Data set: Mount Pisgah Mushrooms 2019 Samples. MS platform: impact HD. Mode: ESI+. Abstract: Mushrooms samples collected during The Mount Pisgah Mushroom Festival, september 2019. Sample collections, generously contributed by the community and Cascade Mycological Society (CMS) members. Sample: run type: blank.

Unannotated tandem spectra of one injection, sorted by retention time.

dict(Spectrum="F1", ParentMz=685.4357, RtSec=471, mz_values=[176.0474, 361.1472, 437.1927, 443.2012, 622.0341, 682.5464, 683.4384, 683.6089, 685.4393], intensity_values=[6, 3, 7, 4, 8, 4, 52, 6, 100])

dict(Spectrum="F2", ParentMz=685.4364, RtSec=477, mz_values=[123.0179, 133.0582, 137.0321, 176.0428, 403.3070, 682.9985, 683.4349, 683.5782, 683.6245, 685.4379], intensity_values=[4, 4, 5, 5, 4, 4, 61, 4, 5, 100])

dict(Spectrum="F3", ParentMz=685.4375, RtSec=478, mz_values=[123.0591, 437.1916, 683.4339, 683.6256, 685.4380], intensity_values=[5, 6, 44, 8, 100])

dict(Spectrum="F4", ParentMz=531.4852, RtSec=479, mz_values=[64.9456, 176.0397, 184.8658, 184.9568, 223.0757, 365.0993, 529.3763, 531.4836], intensity_values=[2, 3, 3, 7, 3, 3, 5, 100])

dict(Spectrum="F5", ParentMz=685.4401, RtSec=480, mz_values=[123.0222, 176.0425, 299.2917, 305.1749, 309.3171, 651.5773, 683.3751, 683.4332, 683.5970, 683.6511, 685.4376], intensity_values=[4, 8, 3, 4, 4, 3, 4, 38, 4, 4, 100])

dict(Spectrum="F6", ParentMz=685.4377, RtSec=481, mz_values=[176.0088, 179.0466, 187.9683, 206.0200, 295.1337, 299.2924, 309.3124, 310.2993, 683.4360, 683.6416, 685.4370], intensity_values=[4, 4, 4, 4, 3, 5, 4, 4, 59, 9, 100])

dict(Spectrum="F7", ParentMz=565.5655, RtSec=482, mz_values=[176.0430, 184.9601, 209.0619, 281.2799, 282.2672, 283.2679, 299.2910, 309.3145, 310.2997, 311.3018, 327.3244, 328.3249, 563.3915, 565.5579], intensity_values=[6, 8, 5, 21, 100, 13, 19, 21, 97, 18, 14, 13, 6, 6])

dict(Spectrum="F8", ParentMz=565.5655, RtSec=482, mz_values=[176.0104, 184.9572, 281.2829, 282.2668, 283.2713, 299.2930, 300.2912, 309.3125, 310.2979, 311.3054, 327.3233, 328.3324, 563.3720, 565.5632], intensity_values=[7, 6, 18, 100, 22, 30, 6, 24, 99, 25, 30, 7, 7, 11])

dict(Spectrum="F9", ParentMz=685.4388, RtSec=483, mz_values=[158.9410, 176.0464, 184.9595, 192.9850, 295.1466, 327.3224, 682.5745, 683.4374, 683.5654, 683.6329, 685.4398], intensity_values=[5, 4, 10, 4, 4, 4, 4, 34, 5, 6, 100])

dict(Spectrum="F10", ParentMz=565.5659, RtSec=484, mz_values=[90.9505, 134.9770, 176.0470, 281.2824, 282.2649, 283.2683, 284.2783, 299.2926, 300.2972, 309.3145, 310.2998, 311.3007, 327.3279, 565.5641], intensity_values=[7, 5, 8, 14, 96, 25, 6, 28, 7, 18, 100, 22, 17, 5])

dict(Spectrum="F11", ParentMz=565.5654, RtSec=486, mz_values=[184.9595, 218.0571, 281.2762, 282.2664, 283.2697, 299.2924, 309.3155, 310.3001, 311.3023, 327.3274, 328.3322, 563.3024, 563.4030, 565.5647], intensity_values=[9, 6, 16, 100, 18, 28, 23, 93, 25, 29, 10, 8, 8, 7])

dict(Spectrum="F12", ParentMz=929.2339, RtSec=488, mz_values=[281.0461, 355.0613, 357.0553, 359.0197, 360.0149, 383.0407, 430.0824, 437.1750, 929.2305], intensity_values=[4, 10, 5, 4, 4, 3, 5, 3, 100])

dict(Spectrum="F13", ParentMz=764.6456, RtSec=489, mz_values=[101.0439, 236.1331, 427.0654, 437.1879, 480.3581, 498.3727, 500.3870, 502.4092, 503.4118, 504.4086, 761.5236, 761.6105, 764.6402], intensity_values=[4, 15, 4, 7, 8, 8, 9, 36, 7, 4, 4, 6, 100])

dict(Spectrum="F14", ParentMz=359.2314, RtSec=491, mz_values=[184.9606, 359.2312], intensity_values=[13, 100])

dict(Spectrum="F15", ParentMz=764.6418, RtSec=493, mz_values=[101.0408, 236.1324, 267.1074, 338.0475, 367.1636, 437.1826, 498.3798, 500.3864, 502.4125, 503.4166, 762.4521, 762.5816, 762.6212, 764.6447], intensity_values=[6, 12, 4, 4, 4, 5, 10, 4, 23, 6, 5, 5, 5, 100])

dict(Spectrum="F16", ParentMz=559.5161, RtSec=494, mz_values=[133.9972, 162.0288, 173.9905, 176.0497, 177.0680, 184.9606, 200.9575, 294.0868, 346.9573, 557.3495, 557.4385, 557.4937, 559.5168], intensity_values=[3, 2, 3, 4, 3, 7, 3, 2, 3, 4, 7, 3, 100])

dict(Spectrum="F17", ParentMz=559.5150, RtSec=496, mz_values=[161.9920, 162.0289, 176.0461, 184.8689, 184.9615, 193.0626, 197.0590, 302.8873, 338.0553, 365.0967, 399.1672, 557.3044, 557.4341, 559.5156], intensity_values=[3, 7, 6, 3, 10, 3, 3, 3, 3, 3, 3, 3, 14, 100])

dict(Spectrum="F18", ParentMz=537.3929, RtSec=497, mz_values=[123.0160, 162.0283, 164.9924, 176.0434, 181.0710, 184.9594, 264.2502, 281.2821, 282.2651, 299.2897, 336.7970, 499.2762, 535.2673, 537.3910], intensity_values=[3, 6, 3, 6, 4, 9, 4, 6, 15, 4, 3, 3, 3, 100])

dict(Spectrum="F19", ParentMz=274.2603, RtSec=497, mz_values=[82.9141, 86.0284, 100.0484, 106.0568, 184.9608, 191.0684, 218.0960, 254.2322, 256.2487, 274.2608], intensity_values=[4, 5, 5, 5, 4, 8, 5, 9, 21, 100])

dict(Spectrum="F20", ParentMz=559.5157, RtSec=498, mz_values=[160.0127, 174.9791, 175.0164, 176.0107, 176.0462, 184.9624, 204.0393, 223.0773, 281.1221, 335.1689, 557.3896, 557.4306, 557.4819, 559.5153], intensity_values=[2, 3, 4, 5, 4, 6, 3, 3, 3, 3, 4, 6, 4, 100])

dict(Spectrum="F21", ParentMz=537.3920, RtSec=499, mz_values=[174.0309, 176.0444, 184.8676, 184.9585, 256.2453, 281.2786, 282.2688, 283.2657, 369.1942, 499.2707, 535.3271, 537.3922], intensity_values=[2, 3, 2, 5, 2, 2, 14, 3, 3, 2, 3, 100])

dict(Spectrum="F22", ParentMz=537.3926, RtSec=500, mz_values=[133.9959, 162.0285, 175.0138, 184.8686, 184.9584, 256.2509, 282.2652, 283.2689, 284.2792, 299.2962, 311.2843, 535.2776, 535.3480, 537.3918], intensity_values=[1, 1, 1, 1, 1, 1, 6, 2, 1, 1, 2, 2, 1, 100])

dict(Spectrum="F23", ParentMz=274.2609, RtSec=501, mz_values=[70.0342, 100.0493, 117.0455, 148.0635, 184.9600, 218.0943, 256.2454, 272.1661, 274.2616], intensity_values=[8, 5, 8, 7, 5, 5, 17, 5, 100])

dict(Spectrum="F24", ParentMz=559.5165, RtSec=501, mz_values=[105.0447, 123.0144, 176.0415, 181.0594, 184.8692, 184.9595, 557.4319, 557.4967, 559.5176], intensity_values=[5, 4, 4, 3, 4, 6, 8, 9, 100])

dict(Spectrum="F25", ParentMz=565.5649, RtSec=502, mz_values=[175.0141, 176.0472, 184.8688, 281.2829, 282.2669, 283.2695, 284.2791, 299.2904, 309.3125, 310.2992, 311.3021, 327.3267, 562.3928, 565.5617], intensity_values=[5, 9, 4, 14, 95, 25, 5, 14, 14, 100, 32, 35, 5, 11])

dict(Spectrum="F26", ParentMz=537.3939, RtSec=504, mz_values=[121.0754, 133.9937, 162.0307, 175.0180, 176.0448, 184.9611, 256.2479, 282.2679, 283.2682, 299.2957, 341.1971, 365.1745, 535.3192, 537.3905], intensity_values=[7, 6, 7, 11, 11, 22, 9, 19, 15, 11, 7, 6, 9, 100])

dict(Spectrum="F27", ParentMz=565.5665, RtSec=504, mz_values=[176.0430, 184.9648, 281.2823, 282.2672, 283.2694, 299.2929, 309.3141, 310.3003, 311.3005, 327.3270, 328.3272, 562.3992, 563.3801, 565.5647], intensity_values=[11, 6, 14, 100, 21, 19, 24, 88, 20, 20, 7, 5, 5, 6])

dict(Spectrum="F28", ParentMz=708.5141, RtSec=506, mz_values=[439.1969, 495.2622, 496.2691, 497.2674, 551.3273, 552.3305, 553.3318, 607.3918, 608.3948, 609.4003, 663.4540, 664.4593, 665.4677, 706.5121], intensity_values=[13, 79, 23, 4, 82, 32, 9, 100, 44, 8, 73, 39, 9, 3])

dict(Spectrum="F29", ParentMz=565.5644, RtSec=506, mz_values=[175.0142, 176.0106, 176.0477, 181.0626, 184.9594, 281.2816, 282.2670, 283.2677, 299.2973, 309.3137, 310.2993, 311.3040, 327.3258, 562.4074], intensity_values=[6, 6, 9, 6, 7, 20, 81, 16, 29, 10, 100, 19, 14, 6])

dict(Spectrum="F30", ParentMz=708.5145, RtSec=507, mz_values=[439.1965, 440.1976, 495.2636, 496.2664, 497.2784, 551.3265, 552.3298, 553.3323, 607.3911, 608.3955, 609.3960, 663.4537, 664.4579, 665.4576], intensity_values=[13, 5, 71, 24, 4, 93, 43, 7, 100, 37, 9, 70, 37, 7])
